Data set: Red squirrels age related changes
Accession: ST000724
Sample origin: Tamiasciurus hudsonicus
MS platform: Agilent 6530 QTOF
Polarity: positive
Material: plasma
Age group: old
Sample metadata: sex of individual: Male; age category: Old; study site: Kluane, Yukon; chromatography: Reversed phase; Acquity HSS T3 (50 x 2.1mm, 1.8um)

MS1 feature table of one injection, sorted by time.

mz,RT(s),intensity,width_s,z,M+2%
116.986,1496,3.2e3,13,-,-
159.983,1496,3.2e3,9,-,-
845.563,1496,2.7e3,5,1,-
113.976,1496,2.7e3,9,-,-
168.982,1497,1.8e4,13,1,5
805.577,1497,4.3e3,3,-,-
820.071,1497,3.8e3,7,-,-
850.553,1497,3.2e3,6,1,-
174.959,1497,2.7e3,8,-,-
145.955,1497,1.1e4,9,-,-
99.969,1497,8.9e3,13,-,-
819.584,1497,5.6e3,6,-,-
817.064,1497,4.7e3,5,-,-
173.961,1497,4.5e3,13,-,-
182.970,1497,3.5e3,13,1,-
416.780,1498,1.1e4,5,2,-
186.981,1498,8.6e3,12,1,-
748.585,1498,5.6e3,5,1,-
842.565,1498,3.5e3,4,2,-
426.267,1498,3.2e3,3,1,-
385.169,1498,2.9e3,4,1,39
738.541,1498,2.6e3,6,1,-
853.570,1499,6.1e3,4,2,-
834.075,1499,6.1e3,4,-,-
619.294,1499,4.7e3,8,-,-
445.764,1499,4.0e3,5,-,-
862.563,1499,2.9e3,3,2,-
507.364,1499,2.9e3,8,1,-
426.766,1499,2.8e3,4,2,-
101.965,1500,4.0e3,11,-,-
845.589,1500,3.0e3,4,-,-
752.560,1500,9.8e3,4,1,-
141.959,1500,9.0e3,13,-,-
814.558,1500,7.8e3,3,1,-
774.558,1500,3.6e3,3,-,-
142.990,1500,3.0e3,9,-,-
745.620,1501,1.3e4,4,1,14
768.595,1501,5.5e3,2,-,-
767.600,1501,3.5e3,3,-,-
845.076,1501,2.7e3,6,2,-
412.778,1501,1.3e4,4,2,-
820.584,1501,1.0e4,9,1,-
822.596,1501,8.5e3,5,1,33
860.610,1501,5.1e3,5,1,-
504.345,1501,3.8e3,3,1,-
821.079,1501,3.8e3,3,1,-
809.065,1501,3.8e3,4,1,-
841.571,1501,3.7e3,7,2,-
404.779,1501,3.5e3,3,2,-
413.773,1501,3.4e3,3,-,-
434.270,1501,2.7e3,6,2,-
506.362,1502,9.6e3,8,-,-
818.071,1502,7.0e3,3,1,-
826.560,1502,3.1e3,11,2,-
829.571,1502,1.1e4,5,2,-
361.168,1502,4.2e3,4,1,41
432.764,1502,2.8e3,3,2,-
839.060,1503,4.6e3,6,2,-
768.556,1506,1.1e4,5,1,-
818.567,1507,3.0e3,4,-,-
744.556,1512,1.7e4,5,1,15
805.572,1512,1.8e4,6,2,-
814.564,1512,7.8e3,4,2,-
337.168,1512,6.4e3,10,1,43
766.538,1512,3.9e3,4,1,-
798.601,1513,1.5e4,6,1,-
506.362,1513,1.2e4,8,1,8
726.544,1513,6.3e3,4,1,-
825.610,1513,3.3e3,5,-,-
422.764,1513,2.9e3,8,2,-
798.598,1513,1.5e4,4,1,-
817.575,1513,6.7e3,5,2,-
421.764,1513,6.2e3,9,2,-
434.274,1513,3.7e3,9,-,-
826.572,1513,3.1e3,5,2,-
782.596,1514,8.4e3,5,1,-
821.074,1514,4.0e3,8,-,-
840.615,1514,3.6e3,5,-,-
804.574,1514,3.4e3,8,-,-
840.072,1514,2.9e3,8,-,-
888.531,1514,2.8e3,11,-,-
424.777,1514,7.5e3,9,2,-
437.785,1514,4.3e3,5,2,-
771.621,1514,4.3e3,3,1,-
830.579,1514,4.2e3,7,2,-
420.764,1514,4.1e3,9,-,-
862.623,1514,3.9e3,6,1,-
821.082,1514,3.7e3,11,-,-
807.575,1514,3.5e3,17,-,-
438.793,1514,2.6e3,5,-,-
720.590,1515,4.6e3,5,1,-
870.566,1515,4.1e3,10,1,-
760.590,1515,3.6e3,11,1,-
744.578,1516,5.8e3,4,1,22
816.591,1516,3.5e3,2,-,-
766.560,1516,3.2e3,6,1,-
819.077,1517,4.7e3,8,1,-
828.068,1517,2.9e3,8,2,-
816.072,1517,2.7e3,5,-,-
815.626,1518,1.1e4,4,-,-
